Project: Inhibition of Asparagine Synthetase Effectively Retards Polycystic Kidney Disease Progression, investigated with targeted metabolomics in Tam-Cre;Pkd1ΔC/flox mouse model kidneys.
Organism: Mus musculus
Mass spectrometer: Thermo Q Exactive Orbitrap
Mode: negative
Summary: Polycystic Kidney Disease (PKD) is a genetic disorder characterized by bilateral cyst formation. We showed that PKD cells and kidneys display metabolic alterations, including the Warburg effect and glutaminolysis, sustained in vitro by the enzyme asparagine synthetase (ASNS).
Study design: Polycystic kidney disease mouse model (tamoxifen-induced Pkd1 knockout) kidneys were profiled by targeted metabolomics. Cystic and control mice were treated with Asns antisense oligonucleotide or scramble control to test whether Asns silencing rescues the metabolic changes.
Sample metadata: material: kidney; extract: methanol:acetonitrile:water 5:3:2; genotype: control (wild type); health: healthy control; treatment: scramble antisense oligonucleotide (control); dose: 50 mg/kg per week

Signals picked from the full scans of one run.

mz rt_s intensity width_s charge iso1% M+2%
88.004 36 2.8e5 2 - - -
185.013 36 2.4e5 2 - - -
290.100 36 2.1e5 2 - - -
387.078 36 2.0e5 1 - - -
251.052 36 1.7e5 2 - - -
264.073 36 1.6e5 2 - - -
362.067 36 1.3e5 2 - - -
255.051 36 1.2e5 3 - - -
339.074 36 1.2e5 1 - - -
395.064 36 1.2e5 2 - - -
262.039 36 1.1e5 3 - - -
318.131 36 9.3e4 1 - - -
275.114 36 7.9e4 3 - - -
245.043 37 5.3e5 2 - - -
391.109 37 4.7e5 2 - - -
369.083 37 3.9e5 2 - - -
382.100 37 3.6e5 2 - - -
309.083 37 3.5e5 2 - - -
80.975 37 3.4e5 2 - - -
560.140 37 3.1e5 2 - - -
434.097 37 2.9e5 1 - - -
191.056 37 2.8e5 3 - - -
356.099 37 2.4e5 2 - - -
389.094 37 2.3e5 2 - - -
163.840 37 2.3e5 3 - - -
262.987 37 1.9e5 4 - - -
246.073 37 1.8e5 3 - - -
219.062 37 1.8e5 2 - - -
237.062 37 1.6e5 2 - - -
185.022 37 1.5e5 2 - - -
342.060 37 1.4e5 2 - - -
222.044 37 1.4e5 2 - - -
157.051 37 1.4e5 2 - - -
297.005 37 1.3e5 1 - - -
235.057 37 1.3e5 1 - - -
167.834 37 1.2e5 1 - - -
322.078 37 9.1e4 4 - - -
207.051 37 5.9e5 2 - - -
163.025 37 5.2e5 2 - - -
113.024 37 5.2e5 3 - - -
371.083 37 5.1e5 1 - - -
319.034 37 4.4e5 1 - - -
211.001 37 4.2e5 2 - - -
226.996 37 3.8e5 2 - - -
95.002 37 3.8e5 1 - - -
450.092 37 3.6e5 2 - - -
209.067 37 3.6e5 2 - - -
164.840 37 3.5e5 1 - - -
339.093 37 3.5e5 2 - - -
208.986 37 3.4e5 2 - - -
242.991 37 3.2e5 2 - - -
290.088 37 3.0e5 2 - - -
835.284 37 2.9e5 2 1 45 -
689.226 37 2.8e5 2 - - -
112.040 37 2.7e5 3 - - -
153.019 37 2.7e5 1 - - -
165.837 37 2.6e5 2 - - -
632.205 37 1.9e5 1 - - -
167.013 37 1.9e5 2 - - -
114.020 37 1.8e5 6 - - -
344.075 37 1.8e5 1 - - -
162.041 37 1.6e5 2 - - -
289.998 37 1.6e5 1 - - -
147.959 37 1.5e5 14 - - -
316.012 37 1.4e5 1 - - -
182.013 37 1.2e5 2 - - -
326.065 37 1.1e5 1 - - -
148.033 37 9.8e4 4 - - -
102.020 37 9.7e4 3 - - -
166.837 37 8.2e4 1 - - -
152.996 37 6.8e5 2 - - -
126.965 37 6.2e5 37 - - -
203.067 37 6.0e5 3 - - -
159.066 37 5.8e5 1 - - -
220.083 37 5.3e5 2 - - -
323.098 37 4.5e5 2 - - -
186.046 37 4.4e5 2 - - -
301.023 37 3.8e5 1 - - -
291.018 37 3.8e5 1 - - -
162.843 37 3.7e5 2 - - -
87.045 37 3.5e5 1 - - -
212.023 37 3.4e5 2 - - -
92.928 37 2.8e5 2 - - -
175.988 37 2.7e5 1 - - -
237.989 37 2.6e5 2 - - -
469.126 37 2.6e5 2 - - -
94.925 37 2.4e5 2 - - -
284.938 37 2.1e5 1 - - -
243.968 37 2.0e5 2 - - -
181.018 37 2.0e5 2 - - -
292.086 37 2.0e5 2 - - -
204.981 37 1.7e5 1 - - -
211.028 37 1.6e5 2 - - -
219.051 37 1.5e5 2 - - -
281.027 37 1.3e5 1 - - -
327.087 37 1.2e5 2 - - -
157.026 37 1.1e5 1 - - -
201.071 37 9.2e4 2 - - -
126.020 37 7.6e5 1 - - -
182.006 37 5.0e5 1 - - -
280.036 37 4.9e5 2 - - -
282.065 37 3.9e5 2 - - -
302.136 37 3.7e5 2 - - -
203.973 37 3.3e5 1 - - -
329.112 37 3.1e5 2 - - -
266.067 37 2.9e5 1 - - -
414.063 37 2.9e5 1 - - -
359.054 37 2.7e5 1 - - -
153.869 37 2.6e5 2 - - -
530.106 37 2.5e5 1 - - -
94.981 37 2.5e5 2 - - -
203.092 37 2.2e5 2 - - -
747.268 37 1.9e5 2 - - -
295.103 37 1.9e5 2 - - -
376.101 37 1.5e5 3 - - -
338.066 37 1.5e5 3 - - -
243.099 37 1.3e5 1 - - -
138.890 37 1.1e5 3 - - -
159.030 38 7.8e5 3 - - -
133.051 38 7.1e5 3 - - -
132.900 38 5.7e5 2 - - -
401.102 38 4.4e5 1 - - -
137.892 38 4.0e5 3 - - -
302.055 38 3.5e5 1 - - -
248.114 38 3.4e5 1 - - -
111.020 38 3.2e5 2 - - -
221.067 38 2.5e5 1 - - -
441.106 38 2.5e5 1 - - -
219.992 38 2.4e5 1 - - -
292.104 38 2.3e5 1 - - -
281.031 38 2.0e5 1 - - -
128.992 38 1.9e5 2 - - -
215.067 38 1.8e5 4 - - -
243.018 38 1.7e5 2 - - -
150.890 38 1.7e5 2 - - -
296.038 38 1.6e5 1 - - -
321.083 38 1.6e5 1 - - -
169.018 38 1.6e5 2 - - -
251.078 38 1.6e5 2 - - -
192.034 38 1.5e5 2 - - -
252.055 38 1.4e5 4 - - -
241.012 38 1.2e5 3 - - -
82.030 38 1.1e5 3 - - -
213.007 38 9.4e4 2 - - -
288.120 38 5.0e5 1 - - -
155.010 38 4.2e5 1 - - -
311.982 38 4.0e5 1 - - -
185.999 38 3.7e5 1 - - -
79.957 38 2.7e5 2 - - -
272.090 38 2.4e5 1 - - -
270.976 38 2.0e5 2 - - -
155.866 38 1.9e5 2 - - -
322.114 38 1.7e5 1 - - -
283.105 38 1.5e5 1 - - -
203.104 38 7.2e5 1 - - -
130.051 38 6.1e5 2 - - -
304.013 38 5.6e5 1 - - -
317.052 38 3.2e5 1 - - -
133.968 38 3.0e5 2 - - -
442.058 38 2.7e5 1 - - -
321.130 38 2.6e5 3 - - -
110.976 38 2.3e5 2 - - -
151.007 38 1.5e5 3 - - -
646.696 38 1.3e5 1 - - -
188.056 38 6.9e5 1 - - -
255.981 38 6.4e5 1 - - -
274.987 38 5.7e5 1 - - -
664.118 38 5.4e5 1 - - -
262.007 38 4.7e5 1 - - -
217.119 38 4.4e5 2 - - -
115.051 38 4.1e5 8 - - -
257.078 38 3.9e5 1 - - -
690.210 38 3.6e5 1 - - -
366.104 38 3.4e5 1 - - -
126.905 38 3.3e5 1 - - -
359.157 38 3.0e5 2 - - -
234.976 38 2.9e5 2 - - -
99.045 38 2.9e5 2 - - -
217.003 38 2.2e5 2 - - -
397.115 38 2.1e5 1 - - -
317.099 38 2.0e5 1 - - -
307.074 39 6.1e5 2 - - -
294.069 39 5.5e5 1 - - -
113.036 39 3.5e5 2 - - -
293.055 39 3.5e5 1 - - -
307.114 39 3.4e5 2 - - -
339.063 39 3.2e5 2 - - -
377.086 39 2.4e5 2 - - -
330.083 39 2.3e5 1 - - -
235.974 39 2.0e5 2 - - -
130.000 39 2.0e5 1 - - -
93.021 39 1.3e5 11 - - -
343.078 39 7.2e5 1 - - -
361.138 39 5.1e5 1 - - -
169.014 39 4.8e5 1 - - -
98.025 39 4.7e5 5 - - -
254.088 39 4.7e5 1 - - -
287.125 39 3.6e5 1 - - -
236.060 39 3.6e5 2 - - -
287.008 39 3.6e5 1 - - -
